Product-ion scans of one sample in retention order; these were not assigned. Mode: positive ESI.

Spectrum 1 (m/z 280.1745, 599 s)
89.0393 / 41
145.0019 / 100
150.9287 / 24
206.1311 / 9
207.0397 / 24
262.2613 / 18
263.1210 / 70

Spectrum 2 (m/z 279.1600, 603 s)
149.0423 / 17
165.1865 / 4
203.2100 / 4
205.0526 / 100
205.8479 / 4
219.1988 / 4
221.1640 / 5
223.2500 / 4
233.1027 / 10
243.2307 / 6
261.1882 / 29
262.1020 / 4

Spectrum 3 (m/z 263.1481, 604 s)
132.0934 / 48
135.1254 / 5
141.0415 / 67
148.9926 / 12
161.1648 / 6
163.0719 / 10
165.1059 / 4
175.0803 / 8
177.1948 / 5
179.1759 / 5
187.2381 / 4
189.1550 / 6
191.1927 / 7
203.1675 / 9
205.2347 / 8
207.1779 / 18
217.1224 / 100
219.2294 / 5
221.2361 / 10
244.2550 / 6
245.1871 / 87
246.3041 / 7

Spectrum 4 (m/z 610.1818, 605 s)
149.0445 / 15
167.0550 / 7
221.0839 / 26
239.0944 / 14
281.0505 / 11
285.0089 / 28
299.0609 / 21
344.9756 / 5
355.0692 / 100
400.9838 / 9
415.0353 / 9
418.9940 / 8

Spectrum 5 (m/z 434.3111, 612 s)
238.1742 / 6
269.1907 / 3
270.3319 / 4
302.2477 / 4
321.9605 / 4
322.9159 / 13
324.0417 / 4
332.3255 / 4
334.2361 / 8
336.1455 / 3
362.2595 / 5
374.0826 / 6
375.1158 / 5
376.3170 / 42
380.3326 / 10
388.3636 / 5
389.3009 / 9
398.3405 / 41
399.2317 / 11
416.3321 / 100
417.2429 / 25

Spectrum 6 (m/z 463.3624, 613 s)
171.1563 / 5
343.2405 / 5
365.0001 / 3
376.3946 / 18
377.2878 / 53
379.1840 / 3
389.3365 / 3
404.1535 / 5
405.2127 / 4
406.3257 / 8
407.1474 / 3
408.2037 / 17
421.0999 / 4
429.4753 / 4
446.3441 / 31
447.1720 / 100
455.8175 / 12
456.4223 / 4

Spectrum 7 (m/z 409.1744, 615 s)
123.1241 / 6
140.1390 / 16
185.1930 / 6
205.1930 / 5
223.1490 / 4
283.1610 / 4
307.2454 / 5
309.3285 / 4
321.3729 / 10
335.2584 / 15
347.1681 / 7
349.2484 / 17
350.0119 / 8
351.2439 / 13
363.3014 / 12
364.8230 / 9
367.2145 / 5
373.1998 / 14
374.3021 / 9
390.3255 / 23
391.3237 / 100
392.2451 / 29

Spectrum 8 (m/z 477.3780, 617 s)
102.0612 / 100
250.2449 / 5
376.3477 / 50
377.3716 / 12
378.2447 / 7
390.2812 / 7
414.8665 / 3
417.0165 / 7
418.3398 / 4
419.2861 / 7
433.2096 / 7
459.4239 / 21
460.3474 / 18

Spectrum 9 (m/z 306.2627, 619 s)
135.1488 / 4
141.0230 / 4
155.1138 / 4
171.1247 / 16
182.8091 / 5
184.1152 / 4
205.0993 / 3
207.0835 / 4
232.1580 / 5
233.0250 / 8
235.2609 / 6
246.1786 / 9
247.1230 / 4
248.0223 / 3
260.1878 / 14
261.0457 / 4
264.2716 / 5
270.2788 / 3
271.2765 / 5
274.2370 / 5
288.3123 / 42
289.2412 / 100

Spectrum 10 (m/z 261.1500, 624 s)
139.0552 / 11
175.1085 / 8
201.1556 / 9
203.2182 / 3
205.0997 / 15
215.1598 / 89
215.8811 / 5
217.2664 / 3
219.1469 / 11
233.2314 / 19
243.1581 / 100
244.0199 / 6

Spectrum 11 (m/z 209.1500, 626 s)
113.1414 / 4
115.0671 / 12
131.1140 / 4
133.1564 / 6
135.1560 / 10
137.1618 / 5
149.1914 / 28
151.1602 / 8
163.9189 / 3
166.1067 / 3
167.1248 / 14
181.2084 / 6
191.1599 / 100
192.0378 / 12

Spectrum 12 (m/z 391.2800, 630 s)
113.0596 / 32
138.1143 / 5
148.9615 / 100
167.0187 / 23
237.1386 / 3
261.1788 / 16
279.1223 / 97
289.2838 / 10
290.1745 / 5
306.3480 / 5
307.1694 / 9
331.2034 / 13
333.2623 / 6
334.1324 / 5
345.3254 / 3
348.0665 / 4
355.3360 / 5
359.3216 / 4
373.2284 / 64
374.2527 / 18

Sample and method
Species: Homo sapiens
MS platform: LTQ Orbitrap Velos
Preparation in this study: MPLEx chloroform/methanol extraction; lipid (organic) phase analysed by LC-MS/MS on LTQ Orbitrap Velos, positive mode, HSS T3 column.
Sample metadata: material: primary human airway epithelial cells; method: lipidomics, positive mode, LTQ Orbitrap Velos, HSS T3 column; extract: MPLEx chloroform/methanol, organic phase; treatment: mock infection; time: 12 h
Project: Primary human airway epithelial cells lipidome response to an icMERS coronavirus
